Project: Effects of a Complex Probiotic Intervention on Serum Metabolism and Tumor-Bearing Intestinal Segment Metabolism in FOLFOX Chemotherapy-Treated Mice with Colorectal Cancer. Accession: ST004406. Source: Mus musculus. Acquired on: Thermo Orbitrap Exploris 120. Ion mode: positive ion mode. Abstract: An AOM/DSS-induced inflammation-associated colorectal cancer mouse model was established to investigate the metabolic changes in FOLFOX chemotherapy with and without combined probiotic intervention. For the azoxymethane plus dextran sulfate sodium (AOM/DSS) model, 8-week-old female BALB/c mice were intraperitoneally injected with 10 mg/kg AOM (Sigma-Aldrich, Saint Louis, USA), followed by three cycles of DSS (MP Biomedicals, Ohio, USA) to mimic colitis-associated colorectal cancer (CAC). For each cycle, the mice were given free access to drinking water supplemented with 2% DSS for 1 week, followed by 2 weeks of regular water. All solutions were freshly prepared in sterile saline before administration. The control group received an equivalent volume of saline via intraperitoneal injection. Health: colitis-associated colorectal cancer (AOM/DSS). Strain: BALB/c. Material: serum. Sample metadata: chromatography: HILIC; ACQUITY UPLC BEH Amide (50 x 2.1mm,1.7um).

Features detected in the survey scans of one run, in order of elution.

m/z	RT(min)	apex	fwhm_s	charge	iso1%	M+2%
131.081	2.97	5.1e4	3	-	-	-
170.129	2.97	4.9e4	4	-	-	-
146.165	2.97	4.9e4	4	-	-	-
177.066	2.97	4.7e4	3	-	-	-
188.128	2.98	1.3e6	3	-	-	-
144.102	2.98	8.4e5	3	-	-	-
375.098	2.98	6.3e5	4	1	18	-
162.112	2.98	6.0e5	3	-	-	-
196.023	2.98	3.2e5	4	-	-	-
446.136	2.98	3.1e5	4	-	-	-
200.023	2.98	2.6e5	22	-	-	-
402.098	2.98	2.3e5	5	-	-	-
304.061	2.98	1.6e5	4	-	-	-
497.320	2.98	1.4e5	4	-	-	-
356.147	2.98	1.2e5	4	-	-	-
473.135	2.98	1.1e5	3	-	-	-
172.097	2.98	1.0e5	3	-	-	-
180.978	2.98	1.0e5	3	-	-	-
279.093	2.98	9.2e4	6	-	-	-
166.051	2.98	8.5e4	4	-	-	-
141.005	2.98	8.4e4	6	-	-	-
346.072	2.98	8.2e4	4	-	-	-
308.100	2.98	7.2e4	3	-	-	-
228.196	2.98	6.9e4	3	-	-	-
614.484	2.98	6.0e4	4	-	-	-
408.180	2.98	5.8e4	3	-	-	-
759.573	2.98	4.9e4	3	-	-	-
106.086	2.99	1.0e6	3	-	-	-
293.063	2.99	5.1e5	3	-	-	-
199.059	2.99	2.0e5	2	-	-	-
197.140	2.99	1.3e5	14	-	-	-
281.090	2.99	9.2e4	4	-	-	-
241.155	3.01	1.3e6	3	-	-	-
145.050	3.01	5.2e5	3	-	-	-
182.081	3.01	2.2e5	3	-	-	-
685.203	3.01	8.3e4	3	-	-	-
294.929	3.02	1.2e6	7	1	8	14
279.110	3.02	8.0e5	3	-	-	-
267.110	3.02	7.9e5	3	-	-	-
205.121	3.02	4.9e5	3	-	-	-
226.105	3.02	3.4e5	5	-	-	-
350.896	3.02	3.3e5	7	-	-	-
249.964	3.02	1.5e5	4	-	-	-
396.790	3.02	1.5e5	6	-	-	-
432.841	3.02	1.3e5	6	-	-	-
312.902	3.02	1.2e5	5	-	-	-
387.876	3.02	1.2e5	4	-	-	-
218.943	3.03	9.9e5	5	-	-	-
291.975	3.03	6.6e5	4	-	-	-
278.952	3.03	5.4e5	7	1	16	29
166.951	3.03	4.5e5	4	-	-	-
593.069	3.03	4.3e5	3	-	-	-
376.929	3.03	4.3e5	6	1	29	39
487.929	3.03	4.2e5	3	-	-	-
585.908	3.03	3.4e5	3	-	-	-
429.887	3.03	3.1e5	3	-	-	-
347.941	3.03	3.1e5	4	-	-	-
520.036	3.03	3.0e5	3	-	-	-
274.910	3.03	2.9e5	5	-	-	-
256.982	3.03	2.4e5	4	-	-	-
527.866	3.03	2.4e5	3	-	-	-
182.058	3.03	2.1e5	3	-	-	-
293.973	3.03	2.0e5	3	-	-	-
595.067	3.03	1.7e5	3	-	-	-
220.941	3.03	1.7e5	5	-	-	-
512.719	3.03	1.5e5	5	-	-	-
201.934	3.03	1.5e5	6	-	-	-
276.850	3.03	1.3e5	4	-	-	-
358.854	3.03	1.2e5	3	-	-	-
225.970	3.03	1.2e5	5	-	-	-
710.655	3.03	1.1e5	4	-	-	-
586.785	3.03	1.1e5	4	-	-	-
114.893	3.03	8.6e4	5	-	-	-
96.928	3.04	2.2e6	5	-	-	-
764.737	3.04	2.2e6	3	-	-	-
486.838	3.04	2.1e6	3	1	9	43
724.802	3.04	2.0e6	3	-	-	-
731.964	3.04	1.9e6	3	-	-	-
428.796	3.04	1.7e6	3	-	-	-
330.819	3.04	1.6e6	4	-	-	-
316.920	3.04	1.6e6	4	1	7	20
192.907	3.04	1.4e6	3	-	-	-
584.814	3.04	1.4e6	3	-	-	-
628.802	3.04	1.3e6	3	1	25	53
392.906	3.04	1.2e6	5	1	12	23
336.890	3.04	1.2e6	3	-	-	-
766.723	3.04	1.2e6	3	-	-	-
726.804	3.04	1.1e6	3	-	-	-
389.952	3.04	1.1e6	4	1	12	-
180.872	3.04	9.4e5	5	-	-	-
608.718	3.04	9.3e5	3	-	-	-
414.897	3.04	8.7e5	3	-	-	-
472.785	3.04	8.5e5	3	-	-	-
733.964	3.04	8.3e5	3	-	-	-
532.846	3.04	8.1e5	3	-	-	-
526.773	3.04	8.0e5	3	-	-	-
668.737	3.04	7.5e5	3	1	36	-
806.655	3.04	6.7e5	3	-	-	-
586.813	3.04	6.7e5	3	-	-	-
512.874	3.04	6.6e5	3	-	-	-
804.672	3.04	6.3e5	2	-	-	-
706.696	3.04	6.1e5	3	-	-	-
624.750	3.04	6.1e5	3	-	-	-
139.915	3.04	6.1e5	5	-	-	-
530.825	3.04	6.0e5	3	1	32	41
238.913	3.04	5.9e5	3	-	-	-
964.662	3.04	5.8e5	3	-	-	-
768.701	3.04	5.4e5	3	-	-	-
274.852	3.04	5.3e5	5	-	-	-
610.720	3.04	5.2e5	3	-	-	-
610.851	3.04	4.9e5	3	-	-	-
490.883	3.04	4.9e5	4	-	-	-
570.761	3.04	4.9e5	3	1	45	50
866.690	3.04	4.5e5	3	-	-	-
140.936	3.04	4.3e5	4	-	-	-
474.803	3.04	4.2e5	3	-	-	-
650.787	3.04	3.4e5	3	-	-	-
434.867	3.04	3.4e5	3	-	-	-
670.720	3.04	3.3e5	3	-	-	-
388.861	3.04	3.2e5	3	-	-	-
194.905	3.04	3.1e5	3	-	-	-
294.879	3.04	2.9e5	3	-	-	-
540.007	3.04	2.8e5	3	-	-	-
376.825	3.04	2.8e5	3	-	-	-
237.892	3.04	2.8e5	4	-	-	-
112.896	3.04	2.7e5	5	-	-	-
588.860	3.04	2.6e5	3	-	-	-
416.895	3.04	2.5e5	3	-	-	-
318.878	3.04	2.5e5	3	-	-	-
374.809	3.04	2.4e5	4	-	-	-
906.614	3.04	2.3e5	3	-	-	-
514.872	3.04	2.2e5	3	-	-	-
532.804	3.04	2.1e5	3	-	-	-
473.781	3.04	1.9e5	4	-	-	-
335.868	3.04	1.9e5	3	-	-	-
334.873	3.04	1.9e5	3	-	-	-
122.924	3.04	1.6e5	3	-	-	-
456.831	3.04	1.5e5	3	-	-	-
492.882	3.04	1.5e5	3	-	-	-
521.994	3.04	1.4e5	3	-	-	-
432.792	3.04	1.2e5	3	-	-	-
375.804	3.04	1.2e5	3	-	-	-
411.877	3.04	1.2e5	5	-	-	-
293.858	3.04	1.1e5	3	-	-	-
547.361	3.04	1.1e5	6	-	-	-
77.927	3.04	1.1e5	3	-	-	-
591.387	3.04	9.6e4	8	-	-	-
387.936	3.05	2.7e6	3	1	10	27
395.098	3.05	1.5e6	3	-	-	-
412.764	3.05	1.2e6	5	-	-	-
289.959	3.05	1.2e6	3	-	-	-
485.913	3.05	1.2e6	3	-	-	-
583.890	3.05	1.1e6	3	-	-	-
84.911	3.05	1.1e6	5	-	-	-
205.998	3.05	8.4e5	3	-	-	-
630.782	3.05	8.0e5	3	1	22	35
130.086	3.05	7.6e5	3	-	-	-
493.075	3.05	7.3e5	3	-	-	-
510.741	3.05	5.8e5	3	-	-	-
427.871	3.05	5.7e5	3	-	-	-
414.763	3.05	5.5e5	5	-	-	-
345.926	3.05	4.7e5	3	-	-	-
86.909	3.05	4.6e5	5	-	-	-
808.638	3.05	4.6e5	3	1	26	-
525.849	3.05	4.3e5	3	-	-	-
454.832	3.05	3.7e5	3	-	-	-
474.784	3.05	3.6e5	5	-	-	-
632.762	3.05	3.4e5	3	-	-	-
552.810	3.05	3.4e5	3	-	-	-
300.121	3.05	3.2e5	3	-	-	-
541.880	3.05	2.9e5	3	-	-	-
247.949	3.05	2.8e5	3	-	-	-
356.855	3.05	2.7e5	5	-	-	-
288.027	3.05	2.5e5	3	-	-	-
291.958	3.05	2.4e5	3	-	-	-
770.678	3.05	2.3e5	3	-	-	-
512.741	3.05	2.2e5	5	-	-	-
566.708	3.05	2.1e5	3	-	-	-
572.740	3.05	2.1e5	4	-	-	-
554.809	3.05	1.8e5	3	-	-	-
433.846	3.05	1.8e5	3	-	-	-
474.906	3.05	1.7e5	5	-	-	-
208.014	3.05	1.6e5	5	-	-	-
634.765	3.05	1.5e5	3	-	-	-
431.770	3.05	1.3e5	5	-	-	-
476.763	3.05	1.2e5	4	-	-	-
611.693	3.05	1.2e5	3	-	-	-
178.863	3.05	1.1e5	4	-	-	-
572.883	3.05	1.1e5	3	-	-	-
635.413	3.05	9.5e4	6	-	-	-
141.913	3.05	9.4e4	5	-	-	-
376.807	3.05	9.0e4	3	-	-	-
98.926	3.05	8.8e4	5	-	-	-
221.956	3.05	8.0e4	6	-	-	-
156.042	3.06	4.7e5	6	-	-	-
474.764	3.06	2.3e5	5	-	-	-
375.098	3.06	2.2e5	2	-	-	-
672.698	3.06	1.8e5	4	-	-	-
140.047	3.06	1.7e5	4	-	-	-
468.731	3.06	1.5e5	5	-	-	-
385.861	3.06	1.5e5	3	-	-	-
550.676	3.06	1.4e5	5	-	-	-
634.741	3.06	1.2e5	4	-	-	-
574.719	3.06	1.1e5	5	-	-	-
222.823	3.06	1.0e5	2	-	-	-
416.761	3.06	8.7e4	4	-	-	-
314.787	3.07	2.1e6	6	-	-	-
370.754	3.07	8.3e5	4	-	-	-
316.785	3.07	7.9e5	6	-	-	-
232.842	3.07	7.5e5	6	-	-	-
372.752	3.07	3.2e5	4	-	-	-
414.744	3.07	2.9e5	4	-	-	-
452.699	3.07	2.2e5	6	-	-	-
234.840	3.07	2.2e5	6	-	-	-
576.698	3.07	2.0e5	6	-	-	-
476.744	3.07	1.6e5	2	-	-	-
376.788	3.07	1.6e5	6	-	-	-
416.742	3.07	1.6e5	3	-	-	-
276.832	3.07	1.4e5	6	-	-	-
454.698	3.07	1.3e5	3	-	-	-
195.881	3.07	1.2e5	8	-	-	-
578.698	3.07	1.2e5	3	-	-	-
678.654	3.07	1.2e5	3	-	-	-
640.699	3.07	1.1e5	3	-	-	-
313.900	3.07	1.1e5	6	-	-	-
318.783	3.07	1.0e5	6	-	-	-
102.091	3.08	1.5e6	9	1	5	-
160.901	3.08	8.4e5	9	-	-	-
298.813	3.08	2.9e5	5	-	-	-
514.699	3.08	2.3e5	3	-	-	-
196.952	3.08	2.2e5	10	-	-	-
415.739	3.08	1.8e5	4	-	-	-
638.699	3.08	1.6e5	3	-	-	-
354.780	3.08	1.6e5	5	-	-	-
676.655	3.08	1.4e5	3	-	-	-
516.698	3.08	1.3e5	3	-	-	-
216.868	3.08	1.2e5	5	-	-	-
162.900	3.08	1.2e5	5	-	-	-
184.133	3.08	1.2e5	3	-	-	-
333.793	3.08	9.1e4	5	-	-	-
277.105	3.08	8.3e4	5	-	-	-
300.811	3.08	8.2e4	4	-	-	-
321.131	3.08	7.8e4	5	-	-	-
334.864	3.08	7.1e4	4	-	-	-
277.827	3.08	6.9e4	4	-	-	-
436.726	3.08	6.3e4	4	-	-	-
356.778	3.08	4.9e4	4	-	-	-
70.065	3.10	6.6e5	11	1	5	-
98.071	3.10	2.5e5	9	-	-	-
78.956	3.10	1.4e5	7	-	-	-
204.113	3.10	1.2e5	3	-	-	-
105.110	3.10	6.1e4	8	-	-	-
233.079	3.10	5.1e4	5	-	-	-
204.107	3.10	4.8e4	4	-	-	-
141.066	3.11	1.1e6	6	1	6	-
174.124	3.11	1.1e6	4	1	7	-
174.113	3.11	8.6e5	3	-	-	-
229.155	3.11	2.6e5	9	-	-	-
241.155	3.11	2.3e5	9	-	-	-
102.037	3.11	1.4e5	9	-	-	-
380.256	3.11	1.4e5	19	-	-	-
119.118	3.11	1.3e5	9	-	-	-
123.055	3.11	7.5e4	6	-	-	-
144.113	3.11	7.3e4	8	-	-	-
193.962	3.11	4.9e4	4	-	-	-
293.063	3.11	4.8e4	3	-	-	-
87.067	3.11	4.8e4	7	-	-	-
182.032	3.11	4.6e4	11	-	-	-
199.001	3.12	1.4e5	12	-	-	-
144.102	3.12	7.7e4	7	-	-	-
200.997	3.12	5.7e4	12	-	-	-
399.765	3.12	5.1e4	6	-	-	-
166.051	3.12	4.9e4	11	-	-	-
180.087	3.12	4.6e4	7	-	-	-
382.272	3.14	9.8e4	12	-	-	-
116.986	3.14	7.3e4	11	-	-	-
85.076	3.14	6.4e4	8	-	-	-
117.102	3.14	5.4e4	9	-	-	-
133.032	3.14	4.6e4	10	-	-	-
140.002	3.15	1.1e6	13	-	-	-
158.012	3.15	5.1e5	12	1	5	-
228.160	3.15	1.6e5	5	-	-	-
202.119	3.15	1.5e5	7	-	-	-
197.140	3.15	1.4e5	9	-	-	-
110.071	3.15	1.1e5	7	-	-	-
229.037	3.15	1.1e5	8	-	-	-
180.102	3.15	9.0e4	5	-	-	-
445.184	3.15	9.0e4	9	-	-	-
168.077	3.15	8.3e4	8	-	-	-
266.152	3.15	7.7e4	9	-	-	-
95.060	3.15	7.5e4	6	-	-	-
156.077	3.15	7.0e4	10	-	-	-
169.076	3.15	6.3e4	8	-	-	-
290.269	3.15	5.9e4	8	-	-	-
100.039	3.15	5.1e4	5	-	-	-
506.278	3.15	4.9e4	9	-	-	-
332.162	3.15	4.9e4	7	-	-	-
162.113	3.16	1.7e6	3	-	-	-
111.055	3.16	1.3e6	7	1	6	2
143.082	3.16	5.7e5	7	-	-	-
245.150	3.16	5.3e5	3	-	-	-
127.098	3.16	5.2e5	7	-	-	-
97.076	3.16	3.1e5	8	-	-	-
89.071	3.16	2.1e5	8	-	-	-
190.098	3.16	2.0e5	7	-	-	-
200.023	3.16	1.7e5	13	-	-	-
262.165	3.16	1.6e5	3	-	-	-
108.056	3.16	1.6e5	7	-	-	-
146.980	3.16	1.5e5	7	-	-	-
131.118	3.16	1.4e5	5	-	-	-
126.055	3.16	1.3e5	9	-	-	-
188.128	3.16	1.2e5	7	-	-	-
89.035	3.16	1.1e5	8	-	-	-
188.176	3.16	9.9e4	9	-	-	-
160.097	3.16	9.7e4	8	-	-	-
231.170	3.16	9.6e4	3	-	-	-
179.118	3.16	8.5e4	7	-	-	-
145.108	3.16	8.3e4	9	-	-	-
199.180	3.16	7.8e4	13	-	-	-
199.999	3.16	7.6e4	12	-	-	-
158.165	3.16	7.0e4	8	-	-	-
167.049	3.16	6.8e4	12	-	-	-
158.154	3.16	6.7e4	8	-	-	-
279.093	3.16	6.5e4	12	-	-	-
128.082	3.16	6.3e4	8	-	-	-
347.150	3.16	6.1e4	8	-	-	-
139.062	3.16	6.1e4	7	-	-	-
185.092	3.16	5.8e4	7	-	-	-
156.102	3.16	5.8e4	6	-	-	-
227.139	3.16	5.5e4	3	-	-	-
152.022	3.16	5.3e4	8	-	-	-
161.092	3.16	5.2e4	6	-	-	-
203.150	3.16	4.6e4	6	-	-	-
133.061	3.18	1.7e6	3	-	-	-
115.050	3.18	1.6e6	3	-	-	-
130.098	3.18	1.1e6	9	1	6	-
74.096	3.18	7.9e5	8	1	5	-
83.060	3.18	7.2e5	8	-	-	-
90.055	3.18	6.7e5	3	-	-	-
101.071	3.18	3.8e5	7	-	-	-
144.982	3.18	3.4e5	8	-	-	-
274.274	3.18	3.2e5	8	1	19	-
189.160	3.18	2.7e5	8	-	-	-
112.087	3.18	2.5e5	9	-	-	-
246.134	3.18	2.4e5	6	-	-	-
147.077	3.18	2.2e5	4	-	-	-
173.071	3.18	2.2e5	8	1	10	35
114.055	3.18	1.6e5	7	-	-	-
99.092	3.18	1.4e5	9	-	-	-
142.086	3.18	1.2e5	7	-	-	-
75.055	3.18	1.1e5	7	-	-	-
129.102	3.18	1.1e5	9	-	-	-
185.032	3.18	1.1e5	4	-	-	-
155.043	3.18	1.0e5	2	-	-	-
125.071	3.18	9.9e4	8	-	-	-
116.082	3.18	9.8e4	7	-	-	-
281.090	3.18	9.8e4	7	-	-	-
87.055	3.18	9.5e4	8	-	-	-
144.066	3.18	9.4e4	11	-	-	-
152.071	3.18	9.2e4	6	-	-	-
129.066	3.18	8.9e4	8	-	-	-
100.076	3.18	8.8e4	8	-	-	-
99.055	3.18	8.4e4	8	-	-	-
106.086	3.18	8.3e4	7	-	-	-
216.134	3.18	7.6e4	8	-	-	-
218.092	3.18	7.3e4	10	-	-	-
125.107	3.18	6.9e4	9	-	-	-
228.196	3.18	6.7e4	10	-	-	-
135.121	3.18	6.7e4	13	-	-	-
202.180	3.18	6.6e4	8	-	-	-
148.097	3.18	6.6e4	11	-	-	-
97.040	3.18	6.2e4	7	-	-	-
100.112	3.18	6.2e4	9	-	-	-
137.107	3.18	5.7e4	7	-	-	-
294.155	3.18	5.5e4	7	-	-	-
113.071	3.18	5.5e4	7	-	-	-
136.062	3.18	5.3e4	10	-	-	-
195.123	3.18	5.3e4	6	-	-	-
363.145	3.18	5.1e4	5	-	-	-
215.139	3.18	4.9e4	7	-	-	-
172.097	3.18	4.9e4	8	-	-	-
171.076	3.18	4.9e4	7	-	-	-
172.133	3.18	4.8e4	3	-	-	-
113.107	3.18	4.6e4	7	-	-	-
204.134	3.19	2.1e6	5	1	9	-
86.060	3.19	2.7e5	5	-	-	-
127.050	3.19	2.6e5	4	-	-	-
175.119	3.19	2.4e5	6	-	-	-
176.128	3.19	2.2e5	3	-	-	-
157.097	3.19	1.5e5	7	-	-	-
188.082	3.19	1.1e5	6	-	-	-
122.081	3.19	7.7e4	10	-	-	-
153.088	3.19	7.6e4	6	-	-	-
147.113	3.19	7.3e4	12	-	-	-
81.045	3.19	7.2e4	11	-	-	-
308.197	3.19	6.9e4	3	-	-	-
124.039	3.19	5.1e4	6	-	-	-
85.132	3.21	2.2e6	3	-	-	-
271.140	3.21	4.6e5	3	-	-	-
218.139	3.21	3.9e5	2	-	-	-
